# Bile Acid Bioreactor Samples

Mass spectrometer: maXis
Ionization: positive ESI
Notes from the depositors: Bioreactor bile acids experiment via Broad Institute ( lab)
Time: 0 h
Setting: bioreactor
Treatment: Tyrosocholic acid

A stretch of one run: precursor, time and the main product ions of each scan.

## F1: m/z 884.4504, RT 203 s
133.086 | 11; 229.106 | 8; 229.156 | 9; 230.113 | 38; 231.114 | 6; 244.128 | 5; 369.173 | 6; 425.232 | 5; 482.264 | 9; 516.286 | 25; 521.273 | 7; 597.271 | 8; 598.272 | 7; 635.379 | 6; 682.363 | 6; 710.351 | 24; 711.345 | 12; 884.458 | 100

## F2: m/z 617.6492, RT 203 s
120.082 | 11; 183.147 | 11; 185.130 | 11; 186.123 | 7; 211.147 | 12; 229.155 | 9; 230.114 | 22; 244.128 | 51; 245.123 | 6; 266.125 | 12; 293.161 | 11; 326.208 | 18; 331.159 | 6; 341.182 | 100; 342.190 | 14; 503.291 | 12; 540.016 | 8; 600.343 | 7

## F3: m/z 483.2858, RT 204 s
126.057 | 4; 183.149 | 12; 195.111 | 3; 211.144 | 15; 212.103 | 3; 215.139 | 100; 216.143 | 11; 229.152 | 4; 230.113 | 3; 298.179 | 3; 308.197 | 10; 309.200 | 4; 316.190 | 4; 331.165 | 3; 391.233 | 5; 409.242 | 4; 421.281 | 5; 440.253 | 6

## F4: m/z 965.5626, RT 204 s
211.149 | 6; 215.133 | 4; 230.113 | 12; 340.151 | 4; 421.288 | 3; 428.224 | 4; 522.332 | 5; 527.298 | 4; 541.305 | 4; 650.384 | 6; 651.397 | 4; 723.409 | 4; 730.348 | 5; 733.417 | 4; 751.431 | 23; 752.441 | 10; 755.426 | 5; 965.568 | 100

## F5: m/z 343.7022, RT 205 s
112.086 | 22; 120.079 | 10; 127.087 | 10; 154.098 | 13; 155.081 | 18; 157.109 | 16; 169.109 | 40; 170.111 | 6; 183.149 | 8; 186.134 | 15; 197.104 | 43; 214.130 | 100; 215.132 | 13; 217.132 | 17; 229.154 | 40; 294.160 | 7; 311.183 | 18; 312.187 | 7

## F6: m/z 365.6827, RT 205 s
84.080 | 4; 104.052 | 4; 120.081 | 5; 122.058 | 4; 129.102 | 16; 130.086 | 6; 139.082 | 4; 147.112 | 30; 167.082 | 100; 168.086 | 11; 215.085 | 7; 217.133 | 33; 218.137 | 8; 226.154 | 16; 244.165 | 91; 245.129 | 14; 245.169 | 9; 257.096 | 3

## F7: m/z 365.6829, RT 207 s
84.081 | 4; 120.078 | 5; 129.102 | 6; 130.086 | 12; 147.114 | 34; 148.116 | 6; 167.081 | 100; 168.083 | 10; 209.130 | 5; 215.084 | 6; 217.134 | 32; 218.133 | 5; 221.103 | 5; 226.152 | 15; 229.154 | 8; 244.165 | 96; 245.128 | 20; 245.167 | 11

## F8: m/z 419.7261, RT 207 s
116.072 | 5; 133.060 | 8; 155.082 | 36; 183.148 | 35; 211.145 | 7; 213.087 | 17; 217.136 | 43; 224.138 | 5; 230.114 | 100; 231.114 | 10; 240.172 | 14; 245.130 | 29; 252.136 | 26; 337.224 | 46; 338.226 | 12; 365.220 | 14; 399.207 | 22; 400.200 | 9

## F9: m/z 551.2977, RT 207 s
141.103 | 5; 155.118 | 4; 183.112 | 6; 195.110 | 3; 200.140 | 61; 201.140 | 13; 215.140 | 16; 216.143 | 5; 228.132 | 18; 229.127 | 3; 229.154 | 15; 230.112 | 4; 284.128 | 4; 325.189 | 4; 326.207 | 100; 327.212 | 10; 437.735 | 6; 438.235 | 7

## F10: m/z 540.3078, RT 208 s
86.097 | 4; 141.101 | 3; 155.118 | 6; 183.113 | 9; 195.113 | 4; 200.140 | 75; 201.140 | 6; 215.139 | 100; 216.142 | 11; 228.133 | 14; 229.138 | 3; 280.200 | 2; 308.197 | 10; 316.186 | 9; 391.235 | 3; 409.248 | 8; 519.293 | 3; 537.304 | 9

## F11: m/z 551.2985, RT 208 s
86.096 | 4; 116.071 | 4; 141.101 | 9; 183.110 | 4; 186.121 | 5; 195.117 | 5; 200.139 | 60; 201.129 | 6; 215.141 | 8; 228.134 | 17; 229.153 | 21; 230.153 | 3; 244.131 | 6; 325.183 | 4; 326.208 | 100; 327.211 | 11; 389.211 | 4; 437.742 | 6

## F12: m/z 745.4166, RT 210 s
129.103 | 4; 186.123 | 5; 215.142 | 4; 229.151 | 6; 230.115 | 14; 256.146 | 5; 284.139 | 5; 312.188 | 5; 325.191 | 6; 326.169 | 5; 341.182 | 5; 344.179 | 7; 417.175 | 10; 428.226 | 6; 622.040 | 4; 741.385 | 5; 742.398 | 5; 745.415 | 100

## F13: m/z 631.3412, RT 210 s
116.072 | 7; 147.076 | 9; 155.086 | 6; 183.151 | 12; 184.078 | 26; 211.146 | 17; 212.103 | 11; 215.139 | 16; 229.096 | 100; 229.151 | 6; 230.101 | 12; 241.081 | 11; 255.149 | 6; 258.110 | 20; 276.120 | 9; 283.142 | 7; 330.202 | 14; 485.206 | 9

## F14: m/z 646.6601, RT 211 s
120.080 | 26; 195.116 | 10; 212.138 | 16; 216.095 | 8; 226.119 | 20; 230.113 | 74; 295.179 | 9; 314.138 | 8; 314.658 | 10; 323.172 | 25; 324.171 | 9; 331.164 | 31; 363.175 | 8; 411.193 | 9; 428.213 | 100; 429.222 | 21; 500.241 | 7; 644.011 | 12

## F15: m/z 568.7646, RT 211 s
116.071 | 8; 141.103 | 11; 169.097 | 16; 186.124 | 100; 187.123 | 13; 201.122 | 40; 214.117 | 34; 215.140 | 8; 229.156 | 17; 230.113 | 22; 244.129 | 9; 284.124 | 41; 299.099 | 11; 312.156 | 23; 330.169 | 9; 397.208 | 30; 428.151 | 9; 496.278 | 16

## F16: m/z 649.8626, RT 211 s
104.055 | 13; 120.082 | 9; 195.116 | 8; 212.143 | 11; 215.142 | 7; 216.102 | 7; 229.154 | 33; 230.113 | 100; 231.118 | 9; 244.130 | 54; 266.130 | 8; 296.164 | 10; 323.168 | 14; 331.161 | 25; 411.197 | 8; 428.212 | 60; 429.217 | 19; 440.253 | 12

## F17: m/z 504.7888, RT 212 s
133.060 | 5; 136.075 | 3; 169.133 | 5; 197.128 | 3; 198.126 | 3; 213.087 | 16; 215.137 | 5; 216.144 | 3; 226.119 | 12; 229.153 | 3; 230.114 | 100; 231.116 | 12; 325.188 | 7; 339.202 | 11; 410.272 | 2; 438.269 | 5; 468.244 | 13; 469.249 | 3

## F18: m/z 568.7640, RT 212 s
169.098 | 18; 186.125 | 100; 187.111 | 12; 187.125 | 11; 201.125 | 53; 214.119 | 52; 229.155 | 12; 230.112 | 16; 244.132 | 14; 284.122 | 35; 299.101 | 10; 312.153 | 24; 326.204 | 9; 330.167 | 11; 369.208 | 13; 397.209 | 38; 428.143 | 10; 496.277 | 13

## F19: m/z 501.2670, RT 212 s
136.076 | 19; 155.081 | 20; 169.132 | 10; 181.098 | 12; 197.127 | 17; 213.086 | 12; 215.140 | 100; 216.142 | 14; 226.117 | 9; 229.154 | 8; 230.113 | 95; 258.105 | 8; 272.161 | 35; 292.130 | 15; 310.212 | 12; 421.171 | 14; 438.269 | 9; 468.241 | 13

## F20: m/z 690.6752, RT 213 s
120.082 | 9; 186.125 | 10; 211.142 | 10; 212.137 | 10; 214.120 | 8; 229.154 | 14; 230.117 | 8; 244.130 | 100; 255.173 | 9; 279.133 | 10; 295.182 | 8; 323.172 | 10; 331.162 | 18; 352.222 | 11; 428.211 | 44; 439.286 | 10; 440.253 | 22; 451.293 | 20

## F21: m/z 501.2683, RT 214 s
127.087 | 15; 136.076 | 27; 155.080 | 20; 169.135 | 23; 173.131 | 9; 197.128 | 22; 213.089 | 28; 215.139 | 100; 216.141 | 12; 226.117 | 18; 229.153 | 13; 230.114 | 100; 272.160 | 45; 292.133 | 16; 310.210 | 11; 391.186 | 9; 421.167 | 13; 468.243 | 19

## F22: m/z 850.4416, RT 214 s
197.127 | 12; 201.139 | 13; 213.123 | 16; 229.151 | 18; 230.113 | 46; 231.119 | 21; 244.130 | 22; 257.128 | 36; 258.133 | 24; 356.218 | 11; 377.221 | 22; 394.163 | 13; 428.213 | 18; 593.352 | 34; 594.345 | 18; 621.342 | 37; 622.341 | 18; 850.449 | 100

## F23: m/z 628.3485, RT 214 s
127.086 | 6; 155.081 | 16; 183.151 | 7; 215.140 | 6; 217.132 | 34; 229.154 | 100; 230.156 | 9; 244.127 | 6; 245.130 | 19; 252.133 | 8; 286.176 | 36; 302.151 | 9; 337.218 | 9; 383.230 | 88; 384.231 | 17; 399.203 | 6; 530.302 | 10; 628.353 | 6

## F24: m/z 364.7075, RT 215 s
114.094 | 25; 116.071 | 26; 128.108 | 34; 147.077 | 26; 153.066 | 32; 153.108 | 25; 197.103 | 27; 199.121 | 40; 217.134 | 39; 229.154 | 100; 239.114 | 48; 244.132 | 29; 256.139 | 88; 257.150 | 27; 285.145 | 35; 335.187 | 26; 352.210 | 29; 353.208 | 22

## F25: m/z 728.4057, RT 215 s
218.137 | 8; 229.153 | 26; 230.114 | 97; 231.112 | 10; 244.130 | 36; 244.164 | 13; 245.133 | 12; 257.132 | 10; 285.147 | 31; 286.145 | 11; 341.184 | 13; 360.192 | 9; 398.227 | 25; 399.224 | 9; 455.236 | 8; 484.282 | 9; 497.297 | 18; 728.408 | 100

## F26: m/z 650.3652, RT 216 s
216.094 | 5; 226.118 | 10; 229.153 | 20; 230.112 | 100; 231.112 | 7; 244.130 | 24; 245.130 | 9; 256.162 | 7; 266.129 | 7; 326.205 | 7; 339.199 | 5; 341.175 | 9; 390.151 | 5; 395.229 | 7; 404.236 | 5; 428.212 | 19; 429.210 | 10; 468.241 | 5

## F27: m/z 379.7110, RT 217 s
118.088 | 13; 120.081 | 17; 143.118 | 18; 169.099 | 15; 171.113 | 13; 183.111 | 12; 199.107 | 32; 217.134 | 100; 218.136 | 15; 227.103 | 51; 228.109 | 12; 229.119 | 17; 229.156 | 12; 244.129 | 13; 245.130 | 60; 268.163 | 20; 316.162 | 10; 344.181 | 14

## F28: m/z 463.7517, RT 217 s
101.069 | 10; 120.081 | 10; 169.134 | 7; 197.126 | 8; 206.133 | 7; 209.096 | 7; 217.137 | 11; 227.101 | 11; 229.153 | 8; 244.131 | 11; 245.114 | 100; 246.117 | 16; 294.181 | 7; 342.178 | 16; 358.199 | 6; 427.266 | 7; 441.243 | 7; 455.265 | 12

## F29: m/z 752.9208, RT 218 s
215.139 | 100; 216.142 | 9; 230.114 | 8; 263.141 | 12; 316.190 | 14; 340.163 | 9; 344.183 | 7; 453.246 | 19; 489.235 | 39; 490.241 | 11; 540.284 | 7; 588.308 | 8; 635.354 | 17; 636.345 | 11; 638.355 | 9; 653.362 | 57; 654.367 | 24; 751.368 | 84

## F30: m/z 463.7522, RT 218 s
101.072 | 6; 110.075 | 6; 120.080 | 6; 148.061 | 7; 169.137 | 8; 197.127 | 23; 217.136 | 16; 227.102 | 5; 229.119 | 6; 242.146 | 7; 245.115 | 100; 246.117 | 13; 342.183 | 11; 355.161 | 7; 358.215 | 6; 427.262 | 10; 441.257 | 6; 455.258 | 9

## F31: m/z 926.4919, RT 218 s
169.129 | 13; 229.155 | 10; 230.117 | 11; 261.126 | 8; 331.158 | 10; 341.187 | 11; 355.165 | 8; 441.264 | 8; 487.263 | 8; 550.286 | 10; 554.324 | 13; 583.323 | 14; 588.311 | 16; 607.298 | 14; 682.391 | 48; 683.382 | 27; 684.401 | 12; 926.499 | 100

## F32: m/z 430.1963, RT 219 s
108.078 | 9; 116.073 | 12; 147.075 | 19; 181.105 | 8; 211.139 | 19; 213.164 | 9; 217.134 | 9; 218.132 | 11; 229.110 | 11; 229.155 | 10; 244.126 | 39; 310.161 | 24; 310.214 | 14; 330.136 | 12; 380.664 | 100; 381.169 | 36; 423.188 | 14; 430.194 | 34

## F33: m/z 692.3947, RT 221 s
127.085 | 19; 155.082 | 25; 169.133 | 11; 209.093 | 11; 215.139 | 100; 216.142 | 13; 223.154 | 15; 229.154 | 61; 244.131 | 49; 245.131 | 12; 251.150 | 33; 272.162 | 43; 280.162 | 20; 308.160 | 12; 393.249 | 28; 421.244 | 22; 439.289 | 15; 478.265 | 12

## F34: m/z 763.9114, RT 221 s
173.134 | 14; 215.141 | 100; 216.147 | 17; 229.153 | 20; 230.115 | 12; 244.127 | 15; 344.179 | 53; 345.185 | 60; 346.188 | 25; 347.186 | 12; 530.290 | 12; 588.296 | 11; 589.310 | 41; 590.317 | 56; 591.312 | 18; 760.409 | 48; 761.415 | 23; 763.910 | 12

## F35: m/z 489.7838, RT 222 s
116.071 | 19; 173.129 | 60; 174.128 | 9; 183.148 | 14; 195.114 | 14; 201.124 | 19; 226.118 | 22; 229.097 | 9; 229.155 | 87; 230.116 | 14; 230.154 | 20; 275.145 | 8; 326.209 | 100; 327.212 | 20; 340.163 | 67; 341.164 | 8; 437.212 | 16; 453.244 | 35

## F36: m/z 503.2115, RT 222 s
86.098 | 7; 130.067 | 13; 136.074 | 9; 155.081 | 11; 173.126 | 10; 183.093 | 29; 183.154 | 11; 184.076 | 57; 185.079 | 11; 188.074 | 8; 213.091 | 8; 215.138 | 9; 217.134 | 10; 226.119 | 17; 229.098 | 100; 230.110 | 15; 233.125 | 7; 340.163 | 7

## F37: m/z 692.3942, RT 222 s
110.069 | 12; 127.085 | 13; 169.135 | 17; 215.138 | 66; 223.155 | 27; 229.154 | 100; 230.157 | 17; 244.129 | 50; 251.146 | 28; 252.150 | 12; 272.161 | 21; 280.165 | 18; 314.131 | 12; 364.229 | 11; 393.254 | 17; 439.291 | 16; 478.267 | 24; 689.440 | 13

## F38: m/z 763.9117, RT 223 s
201.124 | 12; 213.125 | 11; 214.117 | 10; 215.140 | 100; 229.155 | 22; 244.126 | 17; 326.208 | 15; 344.179 | 15; 345.185 | 32; 453.245 | 13; 530.295 | 34; 589.306 | 18; 590.321 | 20; 636.332 | 13; 653.361 | 26; 654.371 | 12; 663.849 | 14; 760.413 | 39

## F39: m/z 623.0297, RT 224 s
217.133 | 13; 229.156 | 6; 245.127 | 7; 263.140 | 5; 291.936 | 4; 331.954 | 6; 351.961 | 5; 393.968 | 15; 413.976 | 8; 415.973 | 10; 455.986 | 14; 457.981 | 5; 475.994 | 16; 477.988 | 31; 540.007 | 76; 541.009 | 8; 558.016 | 24; 623.033 | 100

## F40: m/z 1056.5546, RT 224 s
229.121 | 5; 229.156 | 10; 284.124 | 6; 397.206 | 9; 496.273 | 5; 530.297 | 18; 593.294 | 5; 610.317 | 13; 625.324 | 5; 709.393 | 12; 710.398 | 5; 838.438 | 6; 843.441 | 38; 844.453 | 22; 845.465 | 5; 925.451 | 5; 925.488 | 7; 1056.555 | 100

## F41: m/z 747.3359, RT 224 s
147.117 | 9; 183.149 | 8; 200.143 | 8; 211.147 | 8; 212.106 | 7; 213.125 | 23; 215.136 | 11; 217.139 | 7; 229.158 | 17; 230.112 | 9; 244.133 | 7; 244.164 | 100; 341.181 | 10; 357.114 | 24; 428.215 | 13; 488.282 | 7; 745.390 | 7; 747.342 | 31

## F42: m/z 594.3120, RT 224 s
86.097 | 7; 120.078 | 7; 148.066 | 8; 173.128 | 6; 195.119 | 8; 212.100 | 8; 215.141 | 15; 230.115 | 7; 235.147 | 7; 244.128 | 14; 245.113 | 100; 246.116 | 17; 277.152 | 7; 342.185 | 8; 365.221 | 13; 455.265 | 21; 583.321 | 18; 584.328 | 6

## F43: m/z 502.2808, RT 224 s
130.066 | 11; 136.075 | 11; 155.087 | 9; 173.126 | 30; 174.130 | 11; 183.096 | 12; 184.076 | 54; 185.079 | 13; 215.141 | 32; 223.107 | 10; 226.118 | 20; 229.097 | 100; 229.156 | 24; 230.114 | 69; 231.114 | 16; 255.144 | 8; 337.221 | 14; 340.155 | 17

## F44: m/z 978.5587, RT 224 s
229.153 | 29; 230.157 | 12; 284.125 | 12; 326.208 | 100; 327.215 | 22; 341.179 | 11; 415.221 | 12; 453.245 | 13; 509.200 | 11; 530.288 | 12; 600.354 | 12; 636.350 | 17; 650.281 | 23; 653.366 | 55; 778.441 | 12; 975.475 | 34; 976.478 | 30; 978.566 | 39

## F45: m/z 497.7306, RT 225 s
116.071 | 100; 136.075 | 33; 169.132 | 7; 173.126 | 7; 229.149 | 9; 230.079 | 11; 230.113 | 6; 233.128 | 15; 244.091 | 8; 245.112 | 7; 248.089 | 10; 261.126 | 15; 279.136 | 16; 358.136 | 10; 359.118 | 18; 376.196 | 7; 391.165 | 9; 460.187 | 10

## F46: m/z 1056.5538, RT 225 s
186.125 | 7; 229.155 | 10; 397.208 | 10; 398.201 | 7; 497.241 | 9; 497.279 | 7; 610.323 | 22; 611.322 | 13; 625.321 | 8; 692.358 | 7; 709.385 | 21; 710.390 | 15; 838.416 | 14; 838.449 | 14; 843.446 | 43; 844.453 | 34; 925.439 | 8; 1056.553 | 100

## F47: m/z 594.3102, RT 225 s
116.073 | 8; 149.067 | 7; 173.126 | 6; 211.147 | 9; 215.140 | 12; 217.126 | 7; 228.136 | 7; 229.156 | 12; 235.146 | 8; 244.130 | 9; 245.114 | 100; 246.120 | 7; 317.154 | 12; 318.131 | 17; 326.213 | 9; 342.176 | 8; 583.317 | 20; 584.329 | 10

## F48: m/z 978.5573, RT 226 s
217.079 | 13; 229.157 | 17; 230.113 | 13; 326.209 | 100; 327.209 | 18; 328.214 | 15; 341.184 | 19; 428.221 | 13; 439.284 | 13; 470.262 | 36; 509.203 | 11; 650.277 | 15; 652.279 | 11; 653.365 | 39; 654.337 | 12; 975.458 | 27; 976.488 | 14; 978.565 | 22

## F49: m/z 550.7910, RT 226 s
133.060 | 4; 136.076 | 9; 155.081 | 3; 183.150 | 8; 213.089 | 11; 217.133 | 7; 230.114 | 100; 231.119 | 10; 235.143 | 15; 245.128 | 7; 252.137 | 6; 263.140 | 10; 337.225 | 22; 338.227 | 5; 360.191 | 5; 365.218 | 19; 366.223 | 5; 399.204 | 5

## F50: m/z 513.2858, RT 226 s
120.081 | 3; 171.149 | 17; 195.115 | 3; 199.143 | 14; 209.091 | 4; 217.135 | 5; 227.104 | 7; 245.114 | 100; 246.118 | 12; 342.183 | 14; 343.186 | 4; 358.215 | 3; 427.267 | 6; 455.267 | 17; 456.267 | 4; 472.293 | 7; 473.297 | 3; 486.272 | 3

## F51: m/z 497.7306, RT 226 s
101.069 | 20; 116.071 | 100; 136.076 | 35; 185.055 | 11; 211.147 | 11; 213.051 | 10; 217.120 | 10; 230.081 | 13; 231.062 | 10; 233.129 | 39; 244.095 | 16; 247.103 | 11; 261.123 | 22; 279.135 | 20; 358.136 | 33; 359.118 | 41; 460.193 | 12; 478.197 | 14

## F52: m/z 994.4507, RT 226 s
261.123 | 43; 376.187 | 100; 377.188 | 20; 489.265 | 9; 490.281 | 6; 505.207 | 8; 506.188 | 13; 507.249 | 5; 591.268 | 7; 602.256 | 8; 618.282 | 15; 619.273 | 47; 620.281 | 16; 621.281 | 7; 878.404 | 5; 879.415 | 7; 880.395 | 11; 994.455 | 28

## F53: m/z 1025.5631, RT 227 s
245.110 | 3; 342.182 | 2; 356.144 | 2; 373.171 | 6; 455.259 | 3; 540.321 | 2; 583.324 | 12; 584.330 | 4; 653.405 | 7; 654.408 | 3; 781.461 | 32; 782.463 | 19; 783.470 | 3; 827.427 | 58; 828.432 | 28; 829.437 | 7; 830.444 | 2; 1025.566 | 100

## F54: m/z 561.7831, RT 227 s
120.078 | 12; 136.075 | 100; 171.152 | 12; 215.139 | 26; 217.134 | 75; 230.113 | 62; 230.156 | 14; 231.119 | 15; 235.143 | 98; 236.148 | 20; 245.126 | 32; 263.138 | 32; 337.224 | 21; 346.161 | 15; 360.193 | 11; 363.170 | 11; 365.216 | 24; 430.720 | 12

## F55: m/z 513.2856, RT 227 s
120.081 | 4; 171.149 | 22; 199.144 | 10; 209.091 | 3; 217.134 | 5; 227.103 | 6; 245.113 | 100; 246.116 | 12; 342.181 | 15; 343.185 | 3; 355.162 | 3; 358.212 | 5; 427.270 | 8; 455.265 | 22; 456.268 | 7; 472.292 | 10; 473.295 | 3; 486.270 | 5

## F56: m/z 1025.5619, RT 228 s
245.113 | 2; 342.181 | 3; 355.162 | 2; 373.174 | 5; 455.265 | 2; 540.315 | 1; 583.325 | 9; 584.327 | 3; 653.400 | 5; 654.403 | 2; 781.459 | 35; 782.461 | 17; 783.466 | 4; 827.428 | 65; 828.431 | 32; 829.434 | 8; 830.436 | 2; 1025.564 | 100

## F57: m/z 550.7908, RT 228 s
133.060 | 3; 136.076 | 9; 155.082 | 4; 183.149 | 8; 213.087 | 10; 217.134 | 8; 230.114 | 100; 231.117 | 9; 235.145 | 15; 245.129 | 5; 252.133 | 5; 263.139 | 8; 337.224 | 22; 338.225 | 6; 360.191 | 4; 365.218 | 20; 366.222 | 4; 399.201 | 7

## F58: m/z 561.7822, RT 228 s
136.076 | 99; 199.109 | 14; 199.144 | 9; 211.147 | 11; 213.086 | 10; 217.134 | 69; 218.137 | 14; 227.104 | 14; 229.155 | 9; 230.115 | 58; 231.116 | 12; 235.145 | 100; 236.145 | 17; 245.126 | 54; 263.139 | 28; 346.167 | 15; 360.195 | 13; 430.719 | 23

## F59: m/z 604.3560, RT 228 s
171.149 | 18; 183.150 | 4; 199.143 | 17; 200.145 | 3; 217.134 | 3; 227.100 | 4; 229.154 | 8; 230.113 | 6; 244.125 | 2; 245.113 | 100; 246.116 | 11; 247.114 | 3; 342.180 | 3; 365.220 | 3; 455.260 | 5; 555.319 | 2; 583.323 | 25; 584.326 | 10

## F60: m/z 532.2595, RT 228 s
86.098 | 9; 120.080 | 10; 155.081 | 26; 156.085 | 15; 171.149 | 24; 197.131 | 10; 199.143 | 8; 217.130 | 8; 219.130 | 9; 229.153 | 100; 230.157 | 10; 244.133 | 11; 273.088 | 12; 284.123 | 8; 299.100 | 9; 397.202 | 9; 455.267 | 10; 532.257 | 28
